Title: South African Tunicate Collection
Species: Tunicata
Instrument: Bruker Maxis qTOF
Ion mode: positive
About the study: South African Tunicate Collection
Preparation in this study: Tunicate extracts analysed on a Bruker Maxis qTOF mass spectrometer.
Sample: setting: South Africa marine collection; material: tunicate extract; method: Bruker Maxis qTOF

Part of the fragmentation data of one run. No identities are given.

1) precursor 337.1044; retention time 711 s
224.1340	55
334.3437	42
335.2100	88
335.2967	45
337.1059	999

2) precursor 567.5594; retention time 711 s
270.2776	46
282.2804	187
300.2869	73
310.3136	86
312.3148	44
345.3301	56
354.2971	62
455.4370	86
469.4559	101
565.3802	82
565.5623	44
567.5598	999

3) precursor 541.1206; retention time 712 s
148.0711	65
149.0445	48
150.0490	66
151.0385	106
225.0528	57
281.0505	70
283.0495	154
283.2892	45
297.1736	74
299.0587	80
300.0646	136
301.0612	110
417.0341	45
499.2769	117
506.1147	50
523.1262	69
539.5106	48
541.1226	999

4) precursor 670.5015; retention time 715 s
177.0927	70
193.1229	75
229.1124	50
334.1214	130
337.2309	97
409.2994	85
428.2339	61
446.2515	154
447.2487	79
497.3791	87
558.3741	354
559.3854	294
668.6401	58
670.5045	999

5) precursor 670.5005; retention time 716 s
177.0983	6
265.1807	7
316.1225	20
334.1267	40
335.1281	12
428.2429	28
429.2552	11
446.2516	180
447.2558	52
448.2581	12
558.3782	288
559.3794	110
560.3840	30
670.5045	999

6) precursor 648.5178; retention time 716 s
105.0705	38
121.0673	66
135.0794	38
146.0935	39
147.1150	174
150.0927	92
151.0958	39
174.1277	145
175.1104	45
176.1142	39
177.1257	85
202.1254	257
204.1391	539
205.1426	148
233.0673	54
248.1312	146
249.1410	38
276.1245	725
277.1286	94
278.1299	75
294.1336	999
295.1371	190
350.1336	55
406.2560	151
407.2620	93
645.4999	58
646.4856	54
646.5495	61

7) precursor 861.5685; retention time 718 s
217.1045	152
247.0984	235
249.1187	99
263.0921	99
291.0872	79
293.1027	180
293.1774	98
294.0989	100
305.0947	145
309.0981	133
311.1194	164
333.1014	113
351.1092	138
406.1462	110
445.2691	84
575.4337	200
576.4431	80
577.4386	90
636.3891	94
690.4302	96
751.4630	88
801.5510	275
802.5609	80
803.5664	195
804.5668	110
858.6059	190
859.6143	170
861.5726	999

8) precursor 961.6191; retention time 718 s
285.1162	61
303.1276	70
309.1102	63
321.1356	152
331.1152	59
342.1730	82
349.1274	323
350.1268	104
367.1401	85
388.1771	54
388.2399	63
405.1968	86
406.1820	93
423.1938	74
729.4479	46
839.6226	69
842.5776	46
850.4965	47
898.6436	71
899.6468	94
900.6622	54
901.6055	55
902.5909	104
956.6404	65
957.6516	216
958.6564	999
959.6613	716
961.6196	906

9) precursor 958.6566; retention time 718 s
275.1362	52
285.1052	61
303.1238	60
321.1435	42
324.1570	43
331.1164	48
342.1684	45
349.1303	233
350.1316	60
351.1339	43
360.1799	44
367.1382	71
388.1770	59
406.1864	85
407.1928	64
423.1969	53
424.2115	45
784.4940	46
790.4702	40
841.6063	41
896.6254	69
898.6326	75
899.6338	57
901.6088	72
902.6107	50
903.6475	41
956.6443	290
958.6564	999

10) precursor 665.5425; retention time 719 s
135.0752	60
150.0926	83
174.1258	84
177.1261	51
181.0445	53
202.1238	111
204.1360	258
205.1410	57
220.1341	48
230.1674	73
258.1139	68
276.1259	242
277.1280	62
294.1343	341
295.1318	207
316.1107	65
334.1249	104
406.2587	151
407.2646	49
428.2399	117
446.2495	622
447.2479	54
513.2877	62
518.3918	72
558.3769	999
559.3875	62
662.4724	70
663.4389	169

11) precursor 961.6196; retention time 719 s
285.1115	152
303.1191	161
321.1319	127
331.1189	68
332.1265	52
342.1627	73
349.1267	343
350.1353	108
367.1445	104
388.1757	92
389.1784	64
405.1903	62
406.1870	133
423.2032	56
670.5032	63
789.4693	94
838.6150	64
846.5270	75
898.6348	95
901.5909	129
902.6148	99
903.6129	85
956.6489	52
957.6425	85
958.4039	54
958.6579	896
959.6608	544
961.6246	999

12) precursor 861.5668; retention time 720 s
217.1040	82
221.0832	86
261.1138	96
263.0945	78
265.1128	78
275.0913	129
287.0942	147
293.1031	304
293.1719	93
294.1072	68
305.1031	150
311.1154	329
312.1140	83
333.1008	70
351.1070	143
361.1628	75
575.4255	110
689.4188	109
690.4171	121
691.4310	135
751.4676	122
801.5529	124
802.5507	84
803.5662	163
804.5640	114
858.6115	134
859.6110	84
861.5705	999

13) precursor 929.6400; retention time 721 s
237.1680	51
321.1800	48
326.1727	66
332.1517	62
349.1752	66
367.2070	48
379.2706	70
390.1942	48
409.1964	46
433.2379	48
451.2422	55
453.2696	52
461.2985	61
563.3564	64
583.3633	54
648.7791	58
757.4844	52
809.5975	44
847.6462	65
848.6520	49
866.6263	44
869.6209	205
870.6245	132
871.6286	48
925.7221	79
926.6080	86
927.2917	51
929.6428	999

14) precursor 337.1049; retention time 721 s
224.1295	50
335.2377	60
335.2851	66
337.1029	999

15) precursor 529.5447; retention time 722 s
164.9472	82
319.3105	57
320.3126	62
361.3609	87
513.5049	55
526.3109	57
527.3857	87
527.4540	64
527.5325	154
529.5443	999

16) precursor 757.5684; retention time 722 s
264.1010	16
306.2018	17
318.1422	17
319.1281	42
355.0695	30
371.1066	24
376.2491	23
403.2552	19
404.2601	26
431.2538	84
432.2404	84
489.3748	17
515.3853	182
516.3818	78
517.3846	23
533.3184	17
544.3666	52
545.3669	16
561.3844	20
568.4128	19
583.4370	17
645.4451	184
645.6442	18
646.4534	47
647.4532	34
754.5221	19
754.6071	18
757.5700	999

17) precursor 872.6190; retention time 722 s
122.0994	71
136.1087	66
188.1117	45
259.1006	71
313.2622	45
323.1142	86
360.1508	61
374.2014	64
374.2880	45
420.2103	63
462.2251	50
480.2438	36
505.3303	46
532.3317	39
630.3482	60
648.3743	39
700.4891	105
703.4453	41
760.4949	42
761.4802	84
762.4900	57
810.5932	50
812.5983	42
813.6002	35
815.5565	86
816.5966	98
870.6069	257
872.6224	999

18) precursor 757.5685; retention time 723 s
193.0786	23
207.1330	20
223.0629	17
267.0853	20
281.0475	19
285.0215	30
319.1269	26
341.0178	23
355.0714	40
356.0602	20
371.0990	21
376.2468	30
381.1509	17
403.2589	27
431.2546	85
432.2370	39
433.2367	37
515.3828	148
516.3813	76
533.3228	61
543.3824	24
544.3715	33
545.3589	23
645.4447	147
646.4448	29
647.4578	22
754.5334	16
757.5718	999

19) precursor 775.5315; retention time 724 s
151.0772	16
219.0661	19
243.0641	16
265.0724	33
267.0906	33
268.1045	16
273.0809	17
281.8356	17
285.0947	17
335.2262	18
381.1450	20
533.2752	20
534.2902	15
551.2902	62
552.2829	15
553.3066	20
589.3322	14
607.3440	25
623.4172	15
663.4109	126
664.4170	79
665.4244	51
666.4203	16
717.5316	19
719.4757	23
772.5557	23
772.5945	13
775.5353	999

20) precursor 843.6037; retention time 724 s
305.1489	128
308.0850	39
323.1588	53
366.7697	43
389.2755	54
437.1495	38
497.3371	58
500.2468	39
518.2801	56
541.3329	36
559.3426	45
575.4012	38
627.4965	41
647.4277	56
649.4839	76
650.4781	55
671.4511	43
731.4787	110
732.4863	45
761.6129	113
762.6105	101
775.5276	37
777.5566	47
783.5930	226
784.5898	156
840.5750	63
840.6365	59
843.6072	999

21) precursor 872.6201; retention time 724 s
259.0967	41
277.1104	54
305.0934	44
323.1144	94
324.1177	46
342.1360	36
344.1385	38
361.1491	43
363.1690	57
420.2013	41
563.8686	36
586.3600	36
699.4655	39
700.4788	46
701.4763	40
703.4532	57
757.5433	49
758.4899	43
760.5178	72
761.4969	73
764.4779	45
812.6074	62
813.6161	44
815.5607	66
816.5811	44
870.5247	43
870.6104	425
872.6237	999

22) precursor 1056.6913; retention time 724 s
361.1655	47
377.1250	58
380.1747	41
398.1961	125
408.1766	45
416.2081	74
426.1848	36
444.2052	124
445.2026	49
531.2909	35
884.5281	43
996.6861	123
997.6791	63
1054.7264	49
1056.7009	999

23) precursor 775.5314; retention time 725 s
166.0988	23
175.0744	14
191.0687	13
221.0789	30
249.0821	15
257.1035	16
265.0717	28
267.0871	105
268.0846	14
285.0958	52
295.1525	15
335.2190	24
379.7475	13
533.2711	17
551.2813	28
552.2831	21
589.3347	23
605.3926	18
607.3504	36
663.4080	209
664.4091	60
665.4170	41
666.4222	19
717.5273	51
718.5360	13
719.4734	21
773.5730	19
775.5323	999

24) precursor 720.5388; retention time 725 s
152.0676	55
225.1171	69
234.1465	73
260.1293	52
262.1453	115
281.1595	54
340.1761	95
392.2824	150
393.2789	65
410.2874	83
451.2484	65
452.2993	416
453.3005	184
493.3109	56
504.4101	59
548.3931	97
564.4305	72
565.4337	68
566.3976	66
607.3770	76
608.4075	99
609.4184	71
711.1013	58
717.0201	59
717.4606	51
717.5394	76
718.4811	53
720.5418	999

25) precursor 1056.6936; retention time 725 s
183.1231	48
300.2214	50
352.1881	66
370.2352	48
389.1621	51
398.1969	65
444.2041	167
445.2072	35
446.2238	35
462.2065	63
486.2711	34
884.5641	38
885.5315	53
945.5676	37
996.6652	103
997.7012	98
1053.7452	60
1056.6945	999

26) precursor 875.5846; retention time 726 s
259.0976	163
260.1035	37
277.1070	87
305.1016	230
306.1060	40
316.1545	33
323.1134	272
324.1182	71
325.1210	33
362.1609	42
379.1794	43
420.2024	32
445.2542	39
700.4728	60
703.4380	82
704.4468	34
760.4954	70
761.5028	33
763.4562	83
812.6039	98
813.5977	57
814.5974	31
815.5637	154
816.5697	101
871.6009	57
872.6236	574
873.6237	384
875.5852	999

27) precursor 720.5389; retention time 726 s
232.1315	76
234.1537	120
278.1298	99
280.1520	199
294.1678	85
306.1337	56
340.1724	116
392.2805	94
393.2762	140
410.2943	59
411.2970	59
451.1344	97
452.3019	192
453.3042	88
455.2925	58
496.2929	73
548.3975	67
564.4274	127
602.8809	80
608.4195	301
609.4182	81
610.4392	78
717.4907	105
718.5397	77
719.0285	71
720.5389	999

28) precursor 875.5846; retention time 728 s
231.1038	68
259.0974	86
277.1084	56
287.0938	56
305.1038	194
323.1144	409
324.1188	27
334.1662	28
362.1642	46
374.1920	40
379.1785	30
420.2035	34
501.3141	27
700.4730	30
703.4408	61
704.4439	35
760.4968	44
763.4566	35
764.4667	37
812.6008	78
813.6039	46
815.5635	216
816.5693	68
817.5676	65
871.6130	53
872.6237	469
873.6278	339
875.5880	999

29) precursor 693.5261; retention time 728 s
173.0760	27
350.3067	29
369.2310	19
411.2712	113
412.2758	36
651.4616	19
652.4814	21
690.4722	20
690.6398	32
691.4691	42
691.5250	25
691.5792	25
693.5299	999

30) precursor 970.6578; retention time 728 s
315.0877	43
326.1753	40
333.1042	81
344.1795	42
351.1084	89
354.1616	81
372.1776	76
382.1665	72
389.1774	70
400.1713	96
401.1772	73
407.1797	40
418.1864	214
419.1823	84
420.1961	54
436.1992	69
474.2577	62
798.5118	56
804.6226	63
862.5542	60
901.5974	56
910.6412	69
911.6514	112
912.6424	71
913.6721	95
968.7499	64
969.0333	59
970.6628	999
